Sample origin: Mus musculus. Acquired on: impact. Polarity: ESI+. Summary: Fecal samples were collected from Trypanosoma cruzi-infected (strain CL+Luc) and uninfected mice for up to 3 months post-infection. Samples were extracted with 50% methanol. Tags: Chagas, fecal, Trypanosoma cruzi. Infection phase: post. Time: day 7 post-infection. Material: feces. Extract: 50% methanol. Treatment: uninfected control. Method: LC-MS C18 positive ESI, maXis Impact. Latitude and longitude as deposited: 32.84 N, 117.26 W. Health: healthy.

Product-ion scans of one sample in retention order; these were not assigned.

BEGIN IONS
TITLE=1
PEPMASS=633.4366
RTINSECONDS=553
87.050 32
117.095 82
133.091 39
175.136 56
233.178 40
313.203 42
331.211 32
349.187 31
389.253 82
418.257 36
447.295 100
505.332 78
563.373 67
581.353 34
621.417 48
630.071 30
630.416 31
631.910 28
END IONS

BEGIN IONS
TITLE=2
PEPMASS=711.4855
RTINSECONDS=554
87.050 36
89.065 42
99.086 43
115.080 42
117.096 100
133.090 78
144.081 33
157.126 32
175.137 67
177.115 41
233.178 39
637.416 29
653.432 27
667.422 26
708.129 48
708.467 43
708.801 24
709.465 25
END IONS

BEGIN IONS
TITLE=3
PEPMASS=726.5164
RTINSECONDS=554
87.050 29
99.086 41
115.080 39
117.096 100
133.091 43
157.107 24
157.127 29
175.138 76
177.117 30
186.129 24
233.179 50
331.211 29
389.254 71
447.295 92
505.336 63
563.376 53
621.418 60
679.462 49
END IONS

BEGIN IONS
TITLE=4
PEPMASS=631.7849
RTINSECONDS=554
117.096 67
133.090 32
175.137 49
233.179 30
331.213 20
349.187 22
371.243 21
389.251 50
418.259 27
447.293 64
505.334 69
523.312 24
563.379 54
581.352 24
621.415 31
629.409 100
629.744 100
630.079 77
END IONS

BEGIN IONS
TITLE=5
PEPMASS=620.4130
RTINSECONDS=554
89.065 6
117.096 9
133.091 4
175.138 9
233.177 4
305.160 4
313.201 6
331.215 4
389.253 9
396.243 4
447.297 10
454.284 6
483.308 4
505.338 10
512.327 3
563.377 7
595.369 4
620.413 100
END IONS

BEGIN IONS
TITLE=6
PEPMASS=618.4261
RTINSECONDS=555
99.085 33
117.096 100
133.090 47
175.138 66
186.127 33
313.203 32
363.203 41
371.244 41
389.255 96
447.296 83
479.284 34
505.337 75
537.327 36
563.378 59
595.369 38
615.072 37
615.407 47
615.741 36
END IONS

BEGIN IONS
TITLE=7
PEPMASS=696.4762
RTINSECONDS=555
89.064 48
99.086 47
115.080 41
117.095 100
133.091 71
157.127 48
175.138 85
177.117 45
233.180 41
447.296 54
449.274 29
505.334 31
563.374 30
637.415 29
693.116 35
693.457 63
693.789 69
694.126 30
END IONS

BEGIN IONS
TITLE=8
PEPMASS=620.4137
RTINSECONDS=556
117.096 10
133.091 6
175.136 8
233.180 4
305.163 3
313.203 5
331.211 4
363.202 4
389.254 11
396.246 3
425.268 4
447.294 13
454.282 5
505.337 9
537.325 3
563.376 8
595.372 5
620.412 100
END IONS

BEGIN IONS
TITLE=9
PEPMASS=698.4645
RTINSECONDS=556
89.065 4
117.096 11
133.091 10
157.126 4
175.137 6
177.118 5
233.179 5
389.245 4
505.332 5
563.374 4
593.387 4
621.423 4
679.459 4
695.443 7
695.772 4
696.217 9
696.468 6
698.462 100
END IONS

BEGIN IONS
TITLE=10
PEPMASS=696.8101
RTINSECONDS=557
87.049 42
89.064 42
99.085 55
115.081 40
117.096 100
133.090 78
157.127 50
175.137 75
177.116 39
233.179 42
389.251 44
447.293 43
505.331 43
563.377 33
693.453 33
693.788 48
694.127 34
694.462 29
END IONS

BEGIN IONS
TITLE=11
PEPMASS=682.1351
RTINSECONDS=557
87.049 35
89.066 41
99.086 53
115.080 30
117.096 100
133.090 80
157.127 32
175.137 70
177.118 31
233.178 48
447.293 36
477.303 28
505.333 30
637.414 29
667.421 35
678.781 64
679.117 63
679.453 62
END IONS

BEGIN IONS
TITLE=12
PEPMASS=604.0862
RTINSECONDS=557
117.096 90
157.126 32
175.138 66
233.177 30
313.201 39
319.172 35
331.210 35
377.217 44
389.254 100
432.273 37
435.261 47
447.295 99
461.290 30
505.336 69
519.333 33
563.376 42
600.731 43
601.064 41
END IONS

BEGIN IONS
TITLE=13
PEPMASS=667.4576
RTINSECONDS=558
87.050 41
89.065 27
99.085 30
115.081 26
117.096 95
133.090 48
175.137 70
177.118 32
233.179 38
389.255 33
419.266 26
447.288 36
563.374 27
623.401 26
664.103 78
664.439 100
664.776 47
665.102 30
END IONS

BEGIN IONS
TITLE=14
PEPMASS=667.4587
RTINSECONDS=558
87.050 62
89.066 33
99.086 40
115.080 41
117.096 85
133.091 67
157.126 44
175.137 42
177.117 30
233.180 37
391.230 32
447.289 33
505.330 37
563.381 33
664.101 82
664.435 100
664.778 54
665.104 30
END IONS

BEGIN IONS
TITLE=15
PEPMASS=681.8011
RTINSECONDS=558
89.065 26
99.086 34
115.081 41
117.095 100
133.090 52
157.126 31
175.137 67
177.116 36
233.177 28
389.253 36
447.292 54
477.304 26
505.331 48
563.376 44
621.416 27
678.778 53
679.112 35
679.443 51
END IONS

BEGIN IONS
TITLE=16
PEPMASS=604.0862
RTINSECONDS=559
99.088 26
117.097 77
133.091 37
157.109 26
157.126 30
175.137 53
313.202 30
331.213 40
371.247 31
377.218 28
389.255 100
390.256 26
435.256 31
447.297 87
505.337 60
563.376 49
600.730 58
601.066 25
END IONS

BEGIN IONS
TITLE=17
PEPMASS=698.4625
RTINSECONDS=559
89.064 4
99.086 5
117.096 14
133.091 7
175.137 8
313.202 5
389.252 9
447.297 11
505.336 9
563.378 7
597.348 5
621.421 5
655.389 5
679.458 7
695.972 4
696.225 5
696.469 5
698.463 100
END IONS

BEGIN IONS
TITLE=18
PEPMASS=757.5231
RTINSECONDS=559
99.085 4
117.096 10
157.109 5
157.126 5
175.137 8
186.128 5
215.149 3
233.179 5
331.212 3
389.253 8
447.295 11
505.336 10
563.378 7
564.378 3
621.418 7
679.460 6
737.505 5
757.521 100
END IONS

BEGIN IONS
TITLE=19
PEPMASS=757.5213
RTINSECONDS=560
99.086 3
115.080 3
117.096 10
133.091 3
157.108 3
157.127 3
175.138 8
186.128 5
233.178 4
331.211 3
389.253 7
447.294 9
505.337 9
563.376 7
621.419 6
679.463 6
737.501 5
757.521 100
END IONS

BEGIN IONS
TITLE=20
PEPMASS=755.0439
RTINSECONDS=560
99.085 30
115.080 26
117.096 100
157.109 33
157.128 44
175.137 90
186.128 42
233.179 45
331.214 28
389.255 70
447.294 76
505.336 73
563.378 69
621.419 56
679.458 47
737.502 34
751.816 26
752.152 26
END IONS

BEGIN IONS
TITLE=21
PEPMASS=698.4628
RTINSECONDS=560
115.080 5
117.095 10
175.137 7
177.116 6
233.180 6
331.214 5
389.252 10
447.294 10
505.333 12
563.380 8
621.419 9
679.464 7
695.969 6
696.226 7
696.467 6
696.723 5
696.753 6
698.461 100
END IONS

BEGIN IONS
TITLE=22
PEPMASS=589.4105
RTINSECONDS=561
87.049 36
99.085 44
117.096 76
157.109 40
157.124 34
175.137 50
233.180 36
313.200 38
331.215 46
389.255 94
391.231 57
447.295 100
449.272 47
468.300 34
505.336 83
563.379 74
586.058 34
587.883 47
END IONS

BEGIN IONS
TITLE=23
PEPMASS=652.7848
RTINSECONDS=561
87.051 31
99.086 33
117.095 97
133.091 64
157.126 29
175.138 69
233.178 28
331.214 33
389.250 48
447.292 51
463.291 41
505.333 51
535.343 30
563.379 36
637.418 30
649.430 67
649.763 100
650.101 54
END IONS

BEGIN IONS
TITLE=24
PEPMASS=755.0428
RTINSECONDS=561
99.085 29
115.080 26
117.096 100
157.126 34
175.137 70
186.128 30
233.178 46
313.202 22
331.211 26
389.253 66
447.294 86
448.297 22
505.335 62
563.379 59
621.419 54
679.462 47
711.958 22
737.505 33
END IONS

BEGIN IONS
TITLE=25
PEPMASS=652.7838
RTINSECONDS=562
87.049 36
89.065 38
99.086 39
117.095 100
133.089 44
157.126 31
175.136 77
233.179 41
349.184 36
389.252 54
447.293 73
477.303 28
505.330 54
563.373 43
621.414 46
649.430 79
649.766 43
650.100 40
END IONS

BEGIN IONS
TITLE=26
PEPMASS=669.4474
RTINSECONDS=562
87.049 6
99.086 6
115.080 6
117.096 17
175.136 13
233.178 6
389.251 10
393.210 7
411.250 8
440.270 5
447.294 13
469.292 6
498.312 5
505.336 13
563.378 12
621.417 6
625.375 6
669.443 100
END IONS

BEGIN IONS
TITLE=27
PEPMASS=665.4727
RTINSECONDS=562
99.085 23
117.096 50
133.090 32
157.124 17
175.138 33
389.252 38
393.210 30
440.271 16
447.293 43
505.338 44
563.375 30
621.420 20
625.383 18
639.759 16
662.401 26
662.737 17
663.433 100
663.768 91
END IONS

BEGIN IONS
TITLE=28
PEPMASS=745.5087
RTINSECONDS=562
87.050 28
99.086 32
115.080 36
117.096 100
133.090 40
157.127 31
175.137 69
177.116 26
233.178 35
389.255 42
447.293 49
505.336 39
563.376 46
621.420 26
679.463 26
737.503 23
742.488 24
745.514 32
END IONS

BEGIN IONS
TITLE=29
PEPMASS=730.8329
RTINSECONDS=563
87.050 34
89.065 29
99.086 50
115.080 33
117.096 100
133.091 58
157.127 43
175.136 56
177.117 34
233.181 29
405.246 22
447.288 22
595.374 21
727.477 63
727.813 47
728.145 36
728.495 93
729.000 62
END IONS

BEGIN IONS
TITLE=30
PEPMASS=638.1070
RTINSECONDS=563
89.064 30
99.086 36
117.095 79
133.090 44
157.126 30
175.136 62
233.178 31
389.251 62
447.296 51
505.336 45
563.376 41
621.421 38
634.749 49
635.086 69
635.414 79
635.661 100
635.916 58
636.161 38
END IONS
